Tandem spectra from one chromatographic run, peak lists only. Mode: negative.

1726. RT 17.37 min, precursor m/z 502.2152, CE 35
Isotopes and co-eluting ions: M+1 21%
Mz 369.2106 Int 10
Mz 370.0823 Int 2
Mz 412.2073 Int 1
Mz 449.1834 Int 2
Mz 455.9768 Int 1
Mz 464.1951 Int 2
Mz 466.1732 Int 7
Mz 467.2746 Int 9
Mz 484.2663 Int 100

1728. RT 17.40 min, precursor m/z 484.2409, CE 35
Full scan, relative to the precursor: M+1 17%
Mz 209.1473 Int 1
Mz 227.0945 Int 7
Mz 238.0950 Int 4
Mz 293.2346 Int 3
Mz 294.1622 Int 4
Mz 309.2715 Int 3
Mz 337.2573 Int 13
Mz 355.2853 Int 100
Mz 369.2960 Int 2
Mz 438.0621 Int 2
Mz 440.3175 Int 5
Mz 448.0192 Int 4
Mz 466.3622 Int 3
Mz 467.3817 Int 3

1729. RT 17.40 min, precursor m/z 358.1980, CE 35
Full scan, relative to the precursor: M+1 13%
Mz 127.9133 Int 50
Mz 130.0429 Int 6
Mz 146.0360 Int 7
Mz 209.1182 Int 33
Mz 229.1546 Int 100
Mz 232.1028 Int 3
Mz 245.1298 Int 1
Mz 270.2142 Int 3
Mz 300.0477 Int 3
Mz 301.0004 Int 3
Mz 314.2960 Int 20
Mz 340.3819 Int 5

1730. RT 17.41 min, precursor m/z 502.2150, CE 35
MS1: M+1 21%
Mz 369.2535 Int 13
Mz 370.3772 Int 1
Mz 412.1219 Int 2
Mz 449.2884 Int 1
Mz 455.9227 Int 1
Mz 466.2631 Int 9
Mz 467.3040 Int 11
Mz 484.2342 Int 100
Mz 485.0373 Int 1

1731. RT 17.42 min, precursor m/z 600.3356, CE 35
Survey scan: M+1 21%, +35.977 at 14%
Mz 209.1644 Int 3
Mz 241.1390 Int 100
Mz 242.2025 Int 8
Mz 243.1840 Int 26
Mz 244.1614 Int 11
Mz 258.9738 Int 4
Mz 340.2033 Int 53
Mz 341.1103 Int 5
Mz 453.4916 Int 9
Mz 483.2973 Int 4
Mz 565.3357 Int 5
Mz 582.3216 Int 25
Mz 583.3752 Int 72
Mz 584.3867 Int 11

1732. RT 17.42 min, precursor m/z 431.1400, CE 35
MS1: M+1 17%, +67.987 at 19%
Mz 160.9136 Int 71
Mz 178.8480 Int 48
Mz 263.2442 Int 19
Mz 269.0806 Int 12
Mz 311.0428 Int 12
Mz 319.0823 Int 46
Mz 322.7008 Int 8
Mz 341.0098 Int 77
Mz 363.0923 Int 100
Mz 388.2170 Int 12
Mz 393.3925 Int 12
Mz 395.1036 Int 12
Mz 413.2086 Int 12
Mz 414.2117 Int 10

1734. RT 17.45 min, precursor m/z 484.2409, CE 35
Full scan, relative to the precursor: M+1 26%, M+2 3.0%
Mz 227.2592 Int 6
Mz 238.0402 Int 4
Mz 239.1139 Int 2
Mz 293.3170 Int 5
Mz 294.3019 Int 7
Mz 309.2322 Int 3
Mz 337.1938 Int 13
Mz 355.2575 Int 100
Mz 369.2524 Int 4
Mz 393.9875 Int 2
Mz 396.3321 Int 2
Mz 440.2772 Int 3
Mz 466.3551 Int 5
Mz 467.2830 Int 3

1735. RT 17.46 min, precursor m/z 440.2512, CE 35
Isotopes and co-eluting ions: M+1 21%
Mz 184.1003 Int 5
Mz 210.0712 Int 36
Mz 211.1904 Int 24
Mz 213.1346 Int 5
Mz 228.0789 Int 29
Mz 300.0012 Int 8
Mz 307.2159 Int 9
Mz 325.3138 Int 85
Mz 380.3365 Int 10
Mz 382.4349 Int 6
Mz 393.9904 Int 6
Mz 402.3354 Int 6
Mz 404.2577 Int 6
Mz 422.2833 Int 100

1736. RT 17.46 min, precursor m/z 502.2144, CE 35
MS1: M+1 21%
Mz 369.3102 Int 11
Mz 370.2626 Int 3
Mz 412.1057 Int 4
Mz 434.0461 Int 3
Mz 449.3746 Int 2
Mz 458.3038 Int 2
Mz 466.3585 Int 12
Mz 467.3524 Int 10
Mz 484.2739 Int 100

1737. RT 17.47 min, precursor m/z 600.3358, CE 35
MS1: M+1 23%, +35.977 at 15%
Mz 197.1440 Int 9
Mz 241.1525 Int 100
Mz 242.1287 Int 18
Mz 244.2199 Int 8
Mz 259.0712 Int 16
Mz 340.2031 Int 52
Mz 341.2838 Int 15
Mz 358.3921 Int 9
Mz 453.3714 Int 9
Mz 489.0815 Int 13
Mz 565.4536 Int 12
Mz 582.3519 Int 29
Mz 583.3973 Int 74
Mz 584.5623 Int 13

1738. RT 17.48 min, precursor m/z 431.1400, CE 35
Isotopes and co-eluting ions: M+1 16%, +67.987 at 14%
Mz 161.0626 Int 100
Mz 178.9802 Int 26
Mz 263.0305 Int 5
Mz 314.9836 Int 8
Mz 318.9641 Int 41
Mz 340.9369 Int 41
Mz 363.0982 Int 40
Mz 373.0120 Int 9
Mz 385.1493 Int 13
Mz 392.3605 Int 7
Mz 393.1943 Int 10
Mz 393.8087 Int 5
Mz 395.0851 Int 17
Mz 413.3394 Int 6

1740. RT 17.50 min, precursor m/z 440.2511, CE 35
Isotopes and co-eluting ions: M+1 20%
Mz 210.0504 Int 28
Mz 211.0218 Int 22
Mz 228.0678 Int 29
Mz 307.2071 Int 8
Mz 310.1110 Int 3
Mz 325.2735 Int 79
Mz 327.1941 Int 3
Mz 328.2199 Int 3
Mz 372.2072 Int 6
Mz 376.4035 Int 2
Mz 380.3145 Int 14
Mz 395.1236 Int 3
Mz 402.1424 Int 11
Mz 422.2770 Int 100

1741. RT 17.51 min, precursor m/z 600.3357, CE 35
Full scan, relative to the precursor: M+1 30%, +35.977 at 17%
Mz 197.1999 Int 15
Mz 241.1834 Int 100
Mz 242.1139 Int 13
Mz 243.1995 Int 18
Mz 244.2663 Int 7
Mz 259.1851 Int 8
Mz 340.2972 Int 35
Mz 453.4288 Int 14
Mz 488.6635 Int 7
Mz 554.8628 Int 7
Mz 565.0721 Int 7
Mz 582.3596 Int 26
Mz 583.3494 Int 47
Mz 584.4288 Int 11

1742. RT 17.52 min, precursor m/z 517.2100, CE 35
Mz 201.0334 Int 2
Mz 239.2603 Int 2
Mz 241.1182 Int 3
Mz 257.1337 Int 3
Mz 269.2193 Int 1
Mz 370.1406 Int 4
Mz 380.8976 Int 5
Mz 388.3110 Int 13
Mz 404.8711 Int 3
Mz 449.0677 Int 4
Mz 459.0663 Int 2
Mz 471.0635 Int 3
Mz 481.4570 Int 3
Mz 499.3810 Int 100

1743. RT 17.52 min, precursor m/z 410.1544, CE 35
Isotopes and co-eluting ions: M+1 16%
Mz 281.2086 Int 100
Mz 341.9977 Int 2
Mz 348.2292 Int 8
Mz 364.1966 Int 1
Mz 366.2280 Int 7
Mz 375.1803 Int 1
Mz 392.1781 Int 16

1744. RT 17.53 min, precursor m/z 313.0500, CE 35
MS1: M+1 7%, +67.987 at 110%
Mz 177.9176 Int 2
Mz 198.9272 Int 1
Mz 201.0182 Int 100
Mz 203.0965 Int 3
Mz 222.0917 Int 13
Mz 223.1776 Int 2
Mz 245.0117 Int 7
Mz 252.9026 Int 2
Mz 255.0160 Int 2
Mz 266.8851 Int 4
Mz 295.1263 Int 4

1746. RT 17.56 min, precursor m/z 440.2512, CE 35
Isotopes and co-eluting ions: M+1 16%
Mz 184.0065 Int 8
Mz 210.1015 Int 29
Mz 211.2700 Int 15
Mz 228.0342 Int 36
Mz 307.2098 Int 13
Mz 325.2400 Int 100
Mz 326.9135 Int 4
Mz 328.2226 Int 3
Mz 372.0686 Int 3
Mz 380.3309 Int 8
Mz 394.0417 Int 4
Mz 394.7241 Int 5
Mz 402.2899 Int 7
Mz 422.3618 Int 84

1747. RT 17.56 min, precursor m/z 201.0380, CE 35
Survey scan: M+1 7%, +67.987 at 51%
Mz 88.8706 Int 100
Mz 128.9176 Int 1

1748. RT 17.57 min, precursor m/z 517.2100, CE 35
Mz 241.1657 Int 5
Mz 257.1443 Int 4
Mz 336.8773 Int 2
Mz 370.1948 Int 7
Mz 380.9170 Int 5
Mz 388.3499 Int 9
Mz 404.8574 Int 1
Mz 427.3121 Int 2
Mz 448.9104 Int 7
Mz 481.1403 Int 3
Mz 499.3492 Int 100

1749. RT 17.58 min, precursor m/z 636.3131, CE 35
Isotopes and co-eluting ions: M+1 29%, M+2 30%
Mz 394.0851 Int 13
Mz 463.3834 Int 13
Mz 474.4028 Int 7
Mz 507.4207 Int 39
Mz 520.1132 Int 9
Mz 546.1847 Int 11
Mz 568.0476 Int 14
Mz 572.4221 Int 43
Mz 590.1974 Int 28
Mz 591.6728 Int 19
Mz 600.3121 Int 100
Mz 617.4161 Int 9
Mz 618.4077 Int 22
Mz 619.5926 Int 11

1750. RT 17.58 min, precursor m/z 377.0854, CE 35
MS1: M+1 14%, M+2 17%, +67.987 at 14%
Mz 160.9686 Int 41
Mz 178.9554 Int 38
Mz 196.9890 Int 6
Mz 241.1436 Int 7
Mz 257.2288 Int 7
Mz 265.0521 Int 34
Mz 297.2108 Int 5
Mz 308.9851 Int 100
Mz 317.0580 Int 8
Mz 319.1192 Int 5
Mz 331.0913 Int 28
Mz 338.8603 Int 7
Mz 341.0773 Int 29
Mz 358.9810 Int 17

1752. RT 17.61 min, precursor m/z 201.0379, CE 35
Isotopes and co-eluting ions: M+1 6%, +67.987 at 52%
Mz 88.9686 Int 100
Mz 128.9174 Int 2
Mz 156.8703 Int 1

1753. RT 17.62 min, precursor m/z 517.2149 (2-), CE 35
Mz 257.0888 Int 5
Mz 369.7015 Int 1
Mz 370.3673 Int 9
Mz 380.9656 Int 5
Mz 388.3625 Int 14
Mz 426.8787 Int 2
Mz 448.8102 Int 9
Mz 471.0445 Int 3
Mz 480.9026 Int 2
Mz 481.6307 Int 1
Mz 499.3693 Int 100
Mz 954.1964 Int 1

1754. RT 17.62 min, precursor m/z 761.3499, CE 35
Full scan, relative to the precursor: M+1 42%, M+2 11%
Mz 597.3559 Int 16
Mz 614.4119 Int 8
Mz 615.4238 Int 3
Mz 632.4710 Int 6
Mz 635.0710 Int 2
Mz 646.5123 Int 4
Mz 702.4819 Int 3
Mz 713.5795 Int 2
Mz 715.3157 Int 3
Mz 725.3352 Int 10
Mz 726.4133 Int 30
Mz 741.4129 Int 2
Mz 743.3715 Int 100
Mz 744.4988 Int 6

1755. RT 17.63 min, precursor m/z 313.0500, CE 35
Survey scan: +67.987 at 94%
Mz 195.2356 Int 2
Mz 201.0655 Int 100
Mz 207.0666 Int 3
Mz 222.0913 Int 6
Mz 223.1209 Int 2
Mz 240.9634 Int 1
Mz 244.9664 Int 11
Mz 253.0022 Int 1
Mz 254.9838 Int 9
Mz 266.9897 Int 1
Mz 269.1123 Int 4
Mz 276.9144 Int 5
Mz 294.2605 Int 2
Mz 295.0124 Int 2

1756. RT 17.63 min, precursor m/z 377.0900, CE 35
Mz 147.1024 Int 16
Mz 160.9550 Int 100
Mz 179.0556 Int 19
Mz 259.0010 Int 22
Mz 265.0750 Int 41
Mz 287.2423 Int 21
Mz 302.9411 Int 57
Mz 305.0882 Int 14
Mz 309.0721 Int 98
Mz 319.2538 Int 22
Mz 330.7357 Int 33
Mz 339.1054 Int 21
Mz 340.8182 Int 28
Mz 359.1545 Int 37

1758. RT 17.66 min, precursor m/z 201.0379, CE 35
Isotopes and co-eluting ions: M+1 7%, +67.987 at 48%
Mz 88.9480 Int 100

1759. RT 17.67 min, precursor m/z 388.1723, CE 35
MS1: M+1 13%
Mz 127.9698 Int 17
Mz 146.0943 Int 11
Mz 180.0808 Int 3
Mz 241.1866 Int 60
Mz 255.9305 Int 2
Mz 259.1971 Int 100
Mz 275.0818 Int 2
Mz 320.0250 Int 3
Mz 329.6864 Int 3
Mz 341.8684 Int 4
Mz 344.1231 Int 3
Mz 351.8343 Int 2
Mz 358.3889 Int 2
Mz 370.2724 Int 76

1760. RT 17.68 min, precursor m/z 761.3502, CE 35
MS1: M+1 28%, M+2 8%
Mz 517.5107 Int 5
Mz 597.3748 Int 15
Mz 602.9551 Int 3
Mz 614.3790 Int 20
Mz 624.9771 Int 5
Mz 632.4781 Int 11
Mz 646.3832 Int 5
Mz 663.6179 Int 5
Mz 671.1662 Int 4
Mz 725.4469 Int 4
Mz 726.4276 Int 50
Mz 730.5618 Int 4
Mz 743.4072 Int 100
Mz 744.3145 Int 15

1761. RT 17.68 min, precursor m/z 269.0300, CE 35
Mz 88.9071 Int 4
Mz 148.9206 Int 3
Mz 150.8725 Int 1
Mz 157.0940 Int 3
Mz 179.0361 Int 4
Mz 196.9847 Int 1
Mz 201.0005 Int 100
Mz 210.8868 Int 2
Mz 225.0787 Int 3
Mz 250.9356 Int 6

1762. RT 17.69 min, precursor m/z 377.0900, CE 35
Mz 161.0019 Int 87
Mz 179.1248 Int 31
Mz 196.9383 Int 12
Mz 259.0528 Int 19
Mz 262.0107 Int 11
Mz 264.8807 Int 44
Mz 287.0121 Int 8
Mz 301.0301 Int 9
Mz 309.0699 Int 100
Mz 319.6906 Int 9
Mz 331.0298 Int 20
Mz 339.0240 Int 17
Mz 341.1414 Int 39
Mz 358.9599 Int 33

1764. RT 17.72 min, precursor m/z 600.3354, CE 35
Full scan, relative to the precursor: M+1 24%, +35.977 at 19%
Mz 197.0575 Int 13
Mz 224.1488 Int 13
Mz 241.0910 Int 100
Mz 243.2392 Int 43
Mz 244.2846 Int 5
Mz 259.0749 Int 6
Mz 340.2691 Int 43
Mz 358.2714 Int 8
Mz 453.4359 Int 8
Mz 469.4296 Int 9
Mz 502.2709 Int 5
Mz 564.3654 Int 11
Mz 582.3412 Int 38
Mz 583.3349 Int 46

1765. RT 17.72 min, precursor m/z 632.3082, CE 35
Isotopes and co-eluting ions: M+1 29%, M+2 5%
Mz 290.2166 Int 10
Mz 380.4174 Int 1
Mz 448.3754 Int 3
Mz 465.5260 Int 1
Mz 468.1275 Int 2
Mz 470.1096 Int 2
Mz 517.3962 Int 1
Mz 554.4109 Int 2
Mz 585.9741 Int 6
Mz 594.1832 Int 1
Mz 595.9567 Int 5
Mz 597.3486 Int 100
Mz 614.4318 Int 96
Mz 615.2950 Int 4

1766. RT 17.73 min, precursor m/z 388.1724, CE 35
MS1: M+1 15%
Mz 128.0330 Int 24
Mz 129.9666 Int 2
Mz 146.0711 Int 4
Mz 159.0355 Int 2
Mz 197.1615 Int 3
Mz 203.0181 Int 2
Mz 239.1085 Int 2
Mz 241.1891 Int 65
Mz 259.1939 Int 100
Mz 312.9662 Int 2
Mz 319.9659 Int 2
Mz 330.2686 Int 3
Mz 344.0953 Int 3
Mz 370.3036 Int 63

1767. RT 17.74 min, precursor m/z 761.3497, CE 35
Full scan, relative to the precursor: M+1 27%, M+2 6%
Mz 517.3361 Int 3
Mz 597.2737 Int 26
Mz 614.3118 Int 8
Mz 625.8626 Int 3
Mz 632.4769 Int 14
Mz 646.3730 Int 3
Mz 662.9959 Int 4
Mz 703.5052 Int 3
Mz 714.4186 Int 4
Mz 715.3568 Int 5
Mz 725.2298 Int 16
Mz 726.4498 Int 62
Mz 743.3705 Int 100
Mz 744.3876 Int 7

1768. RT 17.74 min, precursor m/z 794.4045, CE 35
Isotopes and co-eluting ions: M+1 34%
Mz 256.0854 Int 24
Mz 273.1018 Int 41
Mz 274.2439 Int 10
Mz 347.0573 Int 10
Mz 409.3777 Int 17
Mz 475.1585 Int 31
Mz 519.4529 Int 25
Mz 537.0824 Int 13
Mz 603.5893 Int 21
Mz 733.4002 Int 12
Mz 748.1140 Int 14
Mz 750.5043 Int 100
Mz 758.5910 Int 16
Mz 776.4462 Int 42

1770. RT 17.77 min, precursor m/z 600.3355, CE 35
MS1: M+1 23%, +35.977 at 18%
Mz 241.0934 Int 100
Mz 243.1755 Int 37
Mz 243.9915 Int 7
Mz 259.2221 Int 7
Mz 340.2224 Int 42
Mz 355.9235 Int 4
Mz 358.3853 Int 7
Mz 453.3231 Int 10
Mz 468.8358 Int 6
Mz 502.3776 Int 7
Mz 554.3358 Int 10
Mz 565.4152 Int 13
Mz 582.2939 Int 23
Mz 583.4083 Int 50

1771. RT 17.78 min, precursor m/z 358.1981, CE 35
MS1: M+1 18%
Mz 128.0135 Int 40
Mz 130.0459 Int 8
Mz 146.0115 Int 5
Mz 209.0393 Int 31
Mz 229.1582 Int 100
Mz 231.8627 Int 5
Mz 287.1042 Int 1
Mz 300.1657 Int 11
Mz 301.0568 Int 3
Mz 314.2532 Int 17
Mz 320.0940 Int 2
Mz 322.1077 Int 1
Mz 340.1180 Int 3
Mz 341.3349 Int 4

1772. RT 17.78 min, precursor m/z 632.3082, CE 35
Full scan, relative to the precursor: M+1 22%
Mz 272.0800 Int 1
Mz 290.2708 Int 15
Mz 470.2056 Int 1
Mz 570.4698 Int 1
Mz 572.3260 Int 5
Mz 586.1425 Int 8
Mz 596.1996 Int 4
Mz 597.3852 Int 100
Mz 606.1584 Int 1
Mz 614.3055 Int 80
Mz 615.2953 Int 3

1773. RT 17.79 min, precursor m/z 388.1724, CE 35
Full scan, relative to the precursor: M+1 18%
Mz 127.9636 Int 25
Mz 130.1267 Int 1
Mz 144.9694 Int 3
Mz 146.0812 Int 14
Mz 160.9619 Int 1
Mz 241.1390 Int 54
Mz 259.1862 Int 100
Mz 297.9456 Int 3
Mz 320.1562 Int 2
Mz 326.1138 Int 2
Mz 330.0818 Int 1
Mz 341.7746 Int 4
Mz 342.7928 Int 2
Mz 370.2117 Int 67

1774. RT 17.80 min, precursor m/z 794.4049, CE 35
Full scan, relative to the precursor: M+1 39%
Mz 262.1962 Int 10
Mz 273.1703 Int 100
Mz 409.2690 Int 32
Mz 475.2874 Int 34
Mz 512.2770 Int 14
Mz 519.2672 Int 18
Mz 559.4041 Int 11
Mz 585.2897 Int 20
Mz 726.5867 Int 14
Mz 750.6492 Int 88

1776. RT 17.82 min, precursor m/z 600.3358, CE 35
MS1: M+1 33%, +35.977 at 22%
Mz 194.9732 Int 6
Mz 197.2496 Int 9
Mz 241.1785 Int 100
Mz 243.1665 Int 26
Mz 244.0056 Int 8
Mz 259.1801 Int 6
Mz 340.1109 Int 42
Mz 356.2681 Int 9
Mz 358.3671 Int 10
Mz 453.3339 Int 23
Mz 564.0711 Int 13
Mz 565.4630 Int 7
Mz 582.2739 Int 24
Mz 583.4952 Int 66

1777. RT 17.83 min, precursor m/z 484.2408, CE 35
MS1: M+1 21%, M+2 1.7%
Mz 227.1077 Int 4
Mz 238.1223 Int 4
Mz 256.0084 Int 2
Mz 294.1906 Int 6
Mz 309.3175 Int 9
Mz 337.2574 Int 13
Mz 355.2958 Int 100
Mz 369.2160 Int 7
Mz 371.2788 Int 3
Mz 438.2435 Int 2
Mz 440.1802 Int 2
Mz 448.2613 Int 4
Mz 466.2330 Int 3
Mz 467.3039 Int 2

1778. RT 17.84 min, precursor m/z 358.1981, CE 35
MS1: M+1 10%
Mz 127.9145 Int 45
Mz 130.1720 Int 4
Mz 145.9594 Int 3
Mz 209.2121 Int 30
Mz 212.1966 Int 2
Mz 229.2399 Int 100
Mz 232.1622 Int 6
Mz 246.0647 Int 2
Mz 289.9290 Int 2
Mz 296.3236 Int 2
Mz 300.1312 Int 6
Mz 314.2597 Int 26
Mz 340.2368 Int 7
Mz 341.3437 Int 2

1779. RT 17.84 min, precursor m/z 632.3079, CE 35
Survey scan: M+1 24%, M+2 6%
Mz 290.1263 Int 13
Mz 448.4379 Int 2
Mz 465.3954 Int 2
Mz 470.2896 Int 3
Mz 502.8256 Int 2
Mz 506.3566 Int 1
Mz 517.3918 Int 1
Mz 572.3768 Int 4
Mz 582.8084 Int 2
Mz 586.2821 Int 5
Mz 596.2414 Int 3
Mz 597.4588 Int 80
Mz 614.4439 Int 100
Mz 615.2878 Int 2

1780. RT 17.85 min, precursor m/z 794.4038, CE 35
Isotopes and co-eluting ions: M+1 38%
Mz 256.2425 Int 34
Mz 273.2002 Int 49
Mz 347.1724 Int 15
Mz 364.8124 Int 15
Mz 391.0713 Int 20
Mz 409.3642 Int 35
Mz 475.2703 Int 35
Mz 519.4084 Int 29
Mz 537.3636 Int 34
Mz 665.6393 Int 15
Mz 676.1705 Int 16
Mz 747.9145 Int 24
Mz 750.5051 Int 100
Mz 776.5225 Int 67

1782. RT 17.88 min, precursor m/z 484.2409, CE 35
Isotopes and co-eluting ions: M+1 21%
Mz 146.0535 Int 4
Mz 227.1213 Int 4
Mz 293.2817 Int 4
Mz 294.3587 Int 4
Mz 336.7368 Int 3
Mz 337.3660 Int 17
Mz 355.3218 Int 100
Mz 369.3103 Int 6
Mz 437.8888 Int 2
Mz 440.3566 Int 3
Mz 448.1210 Int 6
Mz 449.5050 Int 3
Mz 466.3415 Int 5
Mz 467.3065 Int 3

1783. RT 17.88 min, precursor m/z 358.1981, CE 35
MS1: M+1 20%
Mz 127.9277 Int 44
Mz 129.9484 Int 8
Mz 146.1219 Int 5
Mz 166.1170 Int 2
Mz 185.1642 Int 2
Mz 209.1331 Int 34
Mz 229.1235 Int 100
Mz 232.0107 Int 4
Mz 291.0356 Int 3
Mz 300.0706 Int 4
Mz 301.0543 Int 2
Mz 314.2843 Int 15
Mz 340.4021 Int 4
Mz 341.3097 Int 5

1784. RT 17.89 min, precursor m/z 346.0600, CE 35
Mz 150.9256 Int 8
Mz 180.0055 Int 3
Mz 192.8112 Int 3
Mz 199.1910 Int 3
Mz 203.0880 Int 3
Mz 210.9828 Int 100
Mz 239.9551 Int 4
Mz 242.2007 Int 65
Mz 256.0768 Int 4
Mz 275.1586 Int 3
Mz 288.0020 Int 5
Mz 288.7994 Int 3
Mz 315.2878 Int 9
Mz 328.2983 Int 5

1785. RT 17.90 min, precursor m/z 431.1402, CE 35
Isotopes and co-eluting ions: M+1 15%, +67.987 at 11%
Mz 161.0330 Int 79
Mz 179.0059 Int 59
Mz 298.8147 Int 8
Mz 313.1208 Int 10
Mz 319.0216 Int 13
Mz 322.9290 Int 13
Mz 341.0418 Int 100
Mz 349.4036 Int 11
Mz 363.1588 Int 74
Mz 372.7238 Int 12
Mz 385.0360 Int 39
Mz 392.9530 Int 11
Mz 394.9425 Int 30
Mz 414.3806 Int 18

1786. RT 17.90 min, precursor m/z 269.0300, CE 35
Mz 88.9450 Int 7
Mz 148.8517 Int 4
Mz 156.9907 Int 3
Mz 178.8812 Int 3
Mz 201.1051 Int 100
Mz 222.9794 Int 1
Mz 225.1757 Int 5
Mz 250.9683 Int 2

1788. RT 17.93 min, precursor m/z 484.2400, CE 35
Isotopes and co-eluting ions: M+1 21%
Mz 146.1360 Int 2
Mz 227.1945 Int 7
Mz 238.1751 Int 3
Mz 294.2879 Int 3
Mz 337.1262 Int 18
Mz 351.9905 Int 4
Mz 355.3434 Int 100
Mz 369.2983 Int 4
Mz 386.3230 Int 3
Mz 394.0269 Int 2
Mz 415.9933 Int 3
Mz 438.1709 Int 3
Mz 448.2852 Int 8
Mz 466.2798 Int 9

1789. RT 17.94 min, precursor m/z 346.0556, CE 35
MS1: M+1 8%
Mz 150.9767 Int 11
Mz 193.0916 Int 2
Mz 204.0064 Int 2
Mz 211.0429 Int 100
Mz 217.2020 Int 3
Mz 228.1690 Int 3
Mz 234.0708 Int 4
Mz 242.1016 Int 44
Mz 256.1099 Int 3
Mz 257.9947 Int 3
Mz 269.9715 Int 2
Mz 278.2395 Int 4
Mz 309.7767 Int 2
Mz 328.0906 Int 9

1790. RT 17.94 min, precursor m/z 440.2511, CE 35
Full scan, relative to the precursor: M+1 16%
Mz 183.9832 Int 15
Mz 210.1446 Int 34
Mz 211.1094 Int 21
Mz 228.0931 Int 52
Mz 307.1301 Int 10
Mz 325.1218 Int 100
Mz 326.8781 Int 5
Mz 372.0844 Int 14
Mz 382.9245 Int 5
Mz 393.9609 Int 11
Mz 396.2281 Int 6
Mz 402.3860 Int 8
Mz 404.1992 Int 13
Mz 422.3581 Int 100

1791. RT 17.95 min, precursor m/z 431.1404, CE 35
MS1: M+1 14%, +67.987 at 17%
Mz 142.9991 Int 11
Mz 160.9479 Int 100
Mz 178.9888 Int 25
Mz 203.1220 Int 10
Mz 301.0209 Int 9
Mz 315.2778 Int 12
Mz 318.9654 Int 62
Mz 333.2553 Int 13
Mz 340.9896 Int 61
Mz 346.1197 Int 20
Mz 363.1528 Int 70
Mz 373.1999 Int 17
Mz 395.3934 Int 16
Mz 413.0453 Int 14

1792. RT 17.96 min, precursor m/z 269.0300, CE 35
Mz 88.9644 Int 6
Mz 148.9617 Int 3
Mz 156.9548 Int 9
Mz 201.0581 Int 100
Mz 208.8534 Int 2
Mz 210.7596 Int 4
Mz 224.9860 Int 2
Mz 232.9980 Int 2
Mz 241.1160 Int 1
Mz 251.1408 Int 5

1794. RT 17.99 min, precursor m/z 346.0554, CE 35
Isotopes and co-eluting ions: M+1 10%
Mz 150.9319 Int 6
Mz 193.0203 Int 2
Mz 210.9329 Int 100
Mz 217.0452 Int 4
Mz 228.8796 Int 4
Mz 234.0128 Int 6
Mz 234.9471 Int 3
Mz 242.1365 Int 43
Mz 277.9131 Int 5
Mz 299.9063 Int 2
Mz 302.2669 Int 6
Mz 309.9673 Int 11
Mz 315.1171 Int 3
Mz 328.0710 Int 17

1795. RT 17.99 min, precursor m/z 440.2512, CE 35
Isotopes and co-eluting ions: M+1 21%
Mz 184.1082 Int 8
Mz 210.1368 Int 23
Mz 211.2037 Int 19
Mz 228.1171 Int 17
Mz 300.1161 Int 6
Mz 307.2207 Int 7
Mz 325.2894 Int 66
Mz 372.9201 Int 4
Mz 380.3914 Int 13
Mz 394.1277 Int 9
Mz 397.2413 Int 5
Mz 402.2192 Int 10
Mz 404.2487 Int 7
Mz 422.4629 Int 100

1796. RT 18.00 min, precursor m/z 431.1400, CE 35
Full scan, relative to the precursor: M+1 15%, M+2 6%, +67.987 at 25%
Mz 161.0212 Int 100
Mz 179.0233 Int 32
Mz 280.8862 Int 9
Mz 319.0336 Int 21
Mz 341.0221 Int 39
Mz 346.0907 Int 7
Mz 347.0389 Int 7
Mz 363.0035 Int 26
Mz 373.0919 Int 10
Mz 381.7790 Int 6
Mz 385.1837 Int 13
Mz 393.2180 Int 17
Mz 395.2441 Int 10
Mz 414.3050 Int 6

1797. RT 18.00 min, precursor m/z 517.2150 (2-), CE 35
Mz 239.1533 Int 11
Mz 255.3151 Int 2
Mz 257.0756 Int 9
Mz 352.2241 Int 3
Mz 370.5113 Int 5
Mz 381.0078 Int 3
Mz 388.3535 Int 17
Mz 391.1599 Int 7
Mz 432.6237 Int 3
Mz 437.4567 Int 4
Mz 448.9667 Int 7
Mz 457.0624 Int 2
Mz 470.9322 Int 8
Mz 499.3136 Int 100

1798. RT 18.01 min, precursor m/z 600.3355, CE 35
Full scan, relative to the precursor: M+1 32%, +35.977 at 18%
Mz 197.1813 Int 11
Mz 241.1889 Int 100
Mz 243.2746 Int 34
Mz 259.1082 Int 12
Mz 340.1987 Int 58
Mz 341.2480 Int 13
Mz 453.3887 Int 17
Mz 485.1718 Int 5
Mz 532.9094 Int 8
Mz 555.0077 Int 24
Mz 565.2585 Int 12
Mz 582.4476 Int 41
Mz 583.4996 Int 55
Mz 584.5377 Int 10

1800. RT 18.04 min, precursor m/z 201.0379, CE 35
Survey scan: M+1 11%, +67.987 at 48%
Mz 88.8885 Int 100

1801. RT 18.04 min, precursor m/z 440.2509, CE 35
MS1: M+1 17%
Mz 184.1193 Int 9
Mz 210.0641 Int 24
Mz 211.2032 Int 14
Mz 228.1061 Int 40
Mz 232.1180 Int 6
Mz 325.3472 Int 100
Mz 371.3473 Int 6
Mz 379.3922 Int 6
Mz 393.4823 Int 6
Mz 394.2583 Int 20
Mz 396.1940 Int 10
Mz 402.1902 Int 7
Mz 404.3507 Int 13
Mz 422.2315 Int 80

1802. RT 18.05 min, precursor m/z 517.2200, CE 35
Mz 238.7375 Int 2
Mz 240.9610 Int 2
Mz 257.1366 Int 6
Mz 259.2521 Int 2
Mz 370.1304 Int 8
Mz 381.0602 Int 2
Mz 388.3269 Int 13
Mz 404.6552 Int 4
Mz 427.2136 Int 3
Mz 437.0670 Int 2
Mz 449.0704 Int 2
Mz 453.5181 Int 1
Mz 481.5585 Int 3
Mz 499.2744 Int 100

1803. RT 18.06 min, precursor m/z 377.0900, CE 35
Mz 118.9300 Int 20
Mz 160.8396 Int 76
Mz 179.1026 Int 97
Mz 185.0663 Int 42
Mz 203.0529 Int 28
Mz 251.0151 Int 40
Mz 262.7560 Int 13
Mz 275.2283 Int 15
Mz 309.1843 Int 100
Mz 318.9774 Int 12
Mz 323.1914 Int 32
Mz 339.0112 Int 46
Mz 340.9992 Int 41

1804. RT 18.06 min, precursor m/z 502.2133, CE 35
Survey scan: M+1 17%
Mz 202.8753 Int 2
Mz 332.2226 Int 1
Mz 368.7315 Int 2
Mz 369.3749 Int 23
Mz 401.3225 Int 5
Mz 404.3538 Int 3
Mz 412.2968 Int 7
Mz 427.8576 Int 2
Mz 441.7067 Int 1
Mz 458.5329 Int 4
Mz 464.2067 Int 2
Mz 466.2413 Int 19
Mz 467.3819 Int 11
Mz 484.2964 Int 100

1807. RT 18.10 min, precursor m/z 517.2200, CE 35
Mz 241.1795 Int 4
Mz 257.0533 Int 7
Mz 259.1966 Int 1
Mz 370.1428 Int 7
Mz 381.0309 Int 5
Mz 388.3666 Int 16
Mz 404.9686 Int 2
Mz 405.6747 Int 2
Mz 426.8975 Int 5
Mz 448.9146 Int 5
Mz 471.0483 Int 4
Mz 473.1725 Int 2
Mz 480.9920 Int 3
Mz 499.2463 Int 100

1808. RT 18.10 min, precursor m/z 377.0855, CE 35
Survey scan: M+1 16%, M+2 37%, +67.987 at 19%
Mz 160.9649 Int 65
Mz 178.9619 Int 32
Mz 196.8948 Int 6
Mz 206.9850 Int 6
Mz 221.1624 Int 8
Mz 249.1394 Int 8
Mz 258.9653 Int 25
Mz 263.0296 Int 6
Mz 265.1499 Int 10
Mz 309.0691 Int 100
Mz 319.0558 Int 12
Mz 330.9423 Int 50
Mz 333.1136 Int 9
Mz 340.9828 Int 60

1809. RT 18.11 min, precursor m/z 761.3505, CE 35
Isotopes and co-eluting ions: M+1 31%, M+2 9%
Mz 360.8856 Int 2
Mz 558.1934 Int 2
Mz 568.3893 Int 3
Mz 597.4338 Int 24
Mz 614.2953 Int 10
Mz 619.1431 Int 2
Mz 632.4041 Int 4
Mz 646.4543 Int 8
Mz 693.8061 Int 4
Mz 708.4039 Int 4
Mz 725.5347 Int 12
Mz 726.4238 Int 49
Mz 743.4443 Int 100
Mz 744.3757 Int 11

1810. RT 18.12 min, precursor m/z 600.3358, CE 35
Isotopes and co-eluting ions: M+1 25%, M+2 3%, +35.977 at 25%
Mz 197.1740 Int 12
Mz 241.1362 Int 100
Mz 242.1313 Int 15
Mz 243.1416 Int 27
Mz 259.2372 Int 13
Mz 340.2666 Int 28
Mz 341.3136 Int 6
Mz 358.3617 Int 6
Mz 453.3171 Int 7
Mz 454.4310 Int 7
Mz 544.2546 Int 8
Mz 582.3340 Int 16
Mz 583.3012 Int 45
Mz 584.3338 Int 30

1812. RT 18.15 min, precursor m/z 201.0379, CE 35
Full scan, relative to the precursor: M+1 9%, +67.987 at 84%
Mz 88.9673 Int 100
Mz 128.8294 Int 2

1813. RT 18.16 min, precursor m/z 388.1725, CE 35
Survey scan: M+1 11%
Mz 116.1190 Int 2
Mz 127.9775 Int 35
Mz 146.0746 Int 4
Mz 239.2343 Int 4
Mz 240.1115 Int 3
Mz 241.2213 Int 58
Mz 259.0876 Int 100
Mz 263.8575 Int 2
Mz 275.8342 Int 3
Mz 331.0978 Int 3
Mz 341.6683 Int 2
Mz 352.1795 Int 9
Mz 361.2757 Int 2
Mz 370.2895 Int 54

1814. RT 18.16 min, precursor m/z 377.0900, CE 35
Mz 133.1307 Int 11
Mz 161.0557 Int 100
Mz 178.9093 Int 27
Mz 233.0078 Int 10
Mz 258.9245 Int 33
Mz 264.9505 Int 32
Mz 280.7094 Int 18
Mz 286.9080 Int 9
Mz 309.0184 Int 87
Mz 318.9315 Int 20
Mz 329.3243 Int 30
Mz 331.1088 Int 22
Mz 338.7795 Int 28
Mz 341.0782 Int 29

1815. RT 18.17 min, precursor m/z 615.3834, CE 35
Mz 226.2035 Int 1
Mz 259.1288 Int 2
Mz 402.0076 Int 2
Mz 416.8236 Int 2
Mz 424.4594 Int 2
Mz 441.3098 Int 2
Mz 479.0532 Int 2
Mz 510.7067 Int 2
Mz 530.7955 Int 1
Mz 568.9087 Int 6
Mz 578.9507 Int 3
Mz 585.4759 Int 100
Mz 597.4957 Int 26
Mz 598.3141 Int 3

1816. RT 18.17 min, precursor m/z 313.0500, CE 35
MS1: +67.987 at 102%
Mz 201.0433 Int 100
Mz 207.1902 Int 1
Mz 222.0673 Int 7
Mz 222.9710 Int 1
Mz 244.9811 Int 7
Mz 254.8976 Int 2
Mz 268.2760 Int 1
Mz 269.0923 Int 3
Mz 295.0687 Int 4

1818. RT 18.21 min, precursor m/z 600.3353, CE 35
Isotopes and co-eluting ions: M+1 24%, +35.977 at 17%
Mz 197.1977 Int 16
Mz 241.1167 Int 100
Mz 243.2666 Int 24
Mz 244.2301 Int 5
Mz 270.1291 Int 5
Mz 340.1806 Int 45
Mz 340.8132 Int 6
Mz 453.2591 Int 18
Mz 497.9741 Int 5
Mz 502.4260 Int 7
Mz 564.2474 Int 10
Mz 565.1979 Int 4
Mz 582.5377 Int 42
Mz 583.4427 Int 62

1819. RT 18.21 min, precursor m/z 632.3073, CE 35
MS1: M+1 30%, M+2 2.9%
Mz 290.1693 Int 8
Mz 307.9086 Int 2
Mz 470.2068 Int 8
Mz 517.5380 Int 2
Mz 526.5627 Int 2
Mz 553.0530 Int 3
Mz 572.3635 Int 7
Mz 583.5989 Int 4
Mz 585.9631 Int 9
Mz 594.2734 Int 3
Mz 595.9844 Int 3
Mz 597.3925 Int 97
Mz 599.3430 Int 2
Mz 614.4120 Int 100

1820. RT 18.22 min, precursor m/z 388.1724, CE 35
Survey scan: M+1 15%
Mz 128.0135 Int 27
Mz 130.0685 Int 2
Mz 145.9913 Int 3
Mz 200.9621 Int 4
Mz 241.1559 Int 57
Mz 259.1597 Int 100
Mz 274.0970 Int 1
Mz 320.1716 Int 6
Mz 330.3382 Int 3
Mz 331.0049 Int 3
Mz 341.9488 Int 9
Mz 369.2255 Int 2
Mz 370.2426 Int 54
Mz 371.4087 Int 2

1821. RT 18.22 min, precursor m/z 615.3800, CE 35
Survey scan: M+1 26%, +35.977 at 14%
Mz 229.1668 Int 4
Mz 273.0336 Int 2
Mz 312.9283 Int 2
Mz 424.3976 Int 2
Mz 441.4271 Int 3
Mz 489.1329 Int 3
Mz 503.0757 Int 3
Mz 554.4542 Int 2
Mz 569.1000 Int 7
Mz 574.7867 Int 2
Mz 585.4373 Int 100
Mz 586.3040 Int 3
Mz 597.5234 Int 27
Mz 598.4820 Int 4

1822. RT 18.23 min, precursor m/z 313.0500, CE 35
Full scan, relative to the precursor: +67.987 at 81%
Mz 201.0920 Int 100
Mz 207.1031 Int 2
Mz 222.0103 Int 2
Mz 245.0384 Int 7
Mz 267.0646 Int 4
Mz 269.1263 Int 3
Mz 295.0582 Int 7

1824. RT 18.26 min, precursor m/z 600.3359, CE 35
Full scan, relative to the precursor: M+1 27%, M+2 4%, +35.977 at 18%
Mz 241.1555 Int 100
Mz 243.3065 Int 27
Mz 321.2310 Int 8
Mz 340.1901 Int 35
Mz 358.3109 Int 12
Mz 452.4462 Int 7
Mz 453.1829 Int 7
Mz 487.3193 Int 11
Mz 489.0908 Int 12
Mz 510.6987 Int 7
Mz 553.9659 Int 8
Mz 564.4996 Int 15
Mz 582.3108 Int 32
Mz 583.3920 Int 52

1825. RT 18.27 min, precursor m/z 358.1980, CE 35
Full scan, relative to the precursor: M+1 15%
Mz 115.8660 Int 2
Mz 128.0148 Int 33
Mz 129.9669 Int 6
Mz 145.9563 Int 5
Mz 209.0290 Int 28
Mz 229.1486 Int 100
Mz 231.9983 Int 2
Mz 246.0047 Int 3
Mz 267.9402 Int 2
Mz 290.8629 Int 3
Mz 300.0838 Int 9
Mz 303.0572 Int 1
Mz 312.2744 Int 1
Mz 314.2981 Int 20

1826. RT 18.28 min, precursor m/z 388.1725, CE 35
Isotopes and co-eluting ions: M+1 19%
Mz 128.0047 Int 26
Mz 129.9924 Int 3
Mz 145.9391 Int 20
Mz 161.1388 Int 6
Mz 197.0147 Int 4
Mz 201.0248 Int 4
Mz 241.2083 Int 76
Mz 259.1417 Int 100
Mz 276.9821 Int 3
Mz 330.1059 Int 4
Mz 341.0866 Int 3
Mz 342.0671 Int 4
Mz 352.4109 Int 8
Mz 370.1313 Int 77

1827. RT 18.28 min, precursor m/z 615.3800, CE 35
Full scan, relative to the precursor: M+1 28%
Mz 206.0397 Int 2
Mz 224.0042 Int 2
Mz 229.1474 Int 4
Mz 424.4841 Int 2
Mz 478.8101 Int 1
Mz 498.3608 Int 1
Mz 512.3990 Int 4
Mz 546.9455 Int 3
Mz 566.6832 Int 1
Mz 568.9568 Int 5
Mz 577.8249 Int 1
Mz 585.5029 Int 100
Mz 597.3737 Int 19
Mz 598.4205 Int 3

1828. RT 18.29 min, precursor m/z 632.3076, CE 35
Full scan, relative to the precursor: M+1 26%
Mz 290.0463 Int 21
Mz 415.1750 Int 2
Mz 440.1976 Int 4
Mz 470.1130 Int 4
Mz 564.0057 Int 2
Mz 571.9174 Int 2
Mz 572.5632 Int 8
Mz 583.3914 Int 2
Mz 585.5818 Int 5
Mz 586.4531 Int 4
Mz 592.2632 Int 4
Mz 596.0903 Int 7
Mz 597.3333 Int 91
Mz 614.3391 Int 100

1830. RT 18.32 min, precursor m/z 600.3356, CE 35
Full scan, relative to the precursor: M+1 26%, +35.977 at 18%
Mz 224.2476 Int 6
Mz 241.1785 Int 100
Mz 243.1390 Int 49
Mz 244.2775 Int 8
Mz 259.1905 Int 25
Mz 340.2924 Int 52
Mz 356.1307 Int 10
Mz 432.4630 Int 9
Mz 453.2040 Int 18
Mz 472.5588 Int 8
Mz 554.0837 Int 15
Mz 564.2348 Int 15
Mz 582.3596 Int 21
Mz 583.3921 Int 73

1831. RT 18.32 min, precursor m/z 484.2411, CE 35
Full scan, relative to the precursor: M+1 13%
Mz 227.1943 Int 17
Mz 238.1178 Int 10
Mz 293.3200 Int 13
Mz 294.1882 Int 8
Mz 313.9975 Int 3
Mz 337.2133 Int 25
Mz 355.4004 Int 100
Mz 369.1659 Int 5
Mz 438.0047 Int 7
Mz 440.3090 Int 9
Mz 448.2128 Int 5
Mz 464.2462 Int 4
Mz 466.2381 Int 3
Mz 467.2486 Int 3

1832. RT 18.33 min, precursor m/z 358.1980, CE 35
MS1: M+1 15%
Mz 114.0524 Int 2
Mz 127.9405 Int 50
Mz 130.1098 Int 6
Mz 146.0918 Int 4
Mz 209.0638 Int 38
Mz 229.1354 Int 100
Mz 232.0162 Int 3
Mz 243.1997 Int 2
Mz 245.1407 Int 3
Mz 300.1104 Int 4
Mz 301.0027 Int 3
Mz 314.2971 Int 19
Mz 322.0692 Int 3
Mz 340.3483 Int 3

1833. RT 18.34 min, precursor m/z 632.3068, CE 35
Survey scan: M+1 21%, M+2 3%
Mz 290.0679 Int 22
Mz 345.1889 Int 4
Mz 520.1503 Int 5
Mz 534.0646 Int 2
Mz 536.3850 Int 2
Mz 542.9395 Int 2
Mz 572.1953 Int 8
Mz 586.1982 Int 11
Mz 588.3862 Int 2
Mz 596.2166 Int 17
Mz 597.4056 Int 100
Mz 602.3934 Int 3
Mz 614.3940 Int 88
Mz 615.5231 Int 5

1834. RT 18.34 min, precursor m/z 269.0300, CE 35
Mz 88.9523 Int 3
Mz 148.9327 Int 1
Mz 150.9171 Int 1
Mz 157.0912 Int 5
Mz 178.9845 Int 2
Mz 201.0810 Int 100
Mz 210.8068 Int 3
Mz 222.9269 Int 1
Mz 225.0627 Int 5
Mz 250.8458 Int 5

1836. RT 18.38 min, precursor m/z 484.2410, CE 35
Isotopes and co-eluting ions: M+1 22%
Mz 227.2300 Int 3
Mz 238.0461 Int 3
Mz 294.2718 Int 3
Mz 304.2737 Int 3
Mz 309.1754 Int 3
Mz 337.2119 Int 18
Mz 355.2554 Int 100
Mz 364.0803 Int 4
Mz 369.1974 Int 6
Mz 372.8889 Int 5
Mz 394.2169 Int 7
Mz 438.0752 Int 3
Mz 440.1646 Int 3
Mz 466.3146 Int 5

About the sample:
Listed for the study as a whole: food metagenome, blank sample
Acquired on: LTQ-FT (Thermo Fisher Scientific)
Sample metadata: food: Cheeses (processed); organism: food metagenome
Project: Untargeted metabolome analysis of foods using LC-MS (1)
